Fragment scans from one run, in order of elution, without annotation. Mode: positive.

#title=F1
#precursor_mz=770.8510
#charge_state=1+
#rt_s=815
Mass,rel_int
430.9150,8
362.9267,19
232.9082,7
226.9517,100
164.9207,13
158.9642,49
90.9772,36

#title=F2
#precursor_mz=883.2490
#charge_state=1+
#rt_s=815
Mass,rel_int
747.2748,13
679.2811,5
611.2994,100
491.3474,4
142.9388,44

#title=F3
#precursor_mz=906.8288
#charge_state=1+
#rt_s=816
Mass,rel_int
430.9145,15
362.9269,23
300.8969,8
294.9406,7
232.9082,19
226.9519,100
164.9206,16
158.9643,40
90.9773,34

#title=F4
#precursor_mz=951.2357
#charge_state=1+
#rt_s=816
Mass,rel_int
747.2756,27
679.2820,6
611.2994,100
226.9520,5
142.9388,45

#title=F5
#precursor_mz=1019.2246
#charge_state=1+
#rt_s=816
Mass,rel_int
747.2748,29
611.2998,100
368.0646,4
142.9388,34
90.9774,4

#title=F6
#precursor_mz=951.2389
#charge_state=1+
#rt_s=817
Mass,rel_int
747.2748,27
611.2990,100
491.3513,5
142.9388,40

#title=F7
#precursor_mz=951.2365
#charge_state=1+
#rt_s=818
Mass,rel_int
747.2729,31
611.2991,100
142.9387,43

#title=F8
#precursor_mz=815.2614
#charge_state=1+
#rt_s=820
Mass,rel_int
747.2765,12
679.2880,6
611.2994,100
491.3495,4
142.9388,47

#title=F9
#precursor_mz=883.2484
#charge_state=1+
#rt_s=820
Mass,rel_int
747.2749,13
679.2874,6
611.2994,100
142.9388,48

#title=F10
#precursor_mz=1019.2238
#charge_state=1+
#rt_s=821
Mass,rel_int
747.2736,33
679.2887,4
611.2989,100
226.9509,5
142.9390,33

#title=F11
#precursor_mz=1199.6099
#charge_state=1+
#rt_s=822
Mass,rel_int
611.3004,87
524.9001,4
491.3494,11
369.1843,4
142.9388,100

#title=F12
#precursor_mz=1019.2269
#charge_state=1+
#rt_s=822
Mass,rel_int
747.2753,38
679.2815,7
611.2997,100
611.2051,8
530.3687,4
491.3482,4
226.9530,5
142.9387,35
90.9773,7

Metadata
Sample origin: Stachytarpheta cayennensis
Instrument: Q Exactive
Sample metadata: extract: methanol-water (4:1); latitude and longitude as deposited: 21.64 N, 158.07 W; method: C18 reverse phase, positive mode, Q Exactive; material: plant
Title: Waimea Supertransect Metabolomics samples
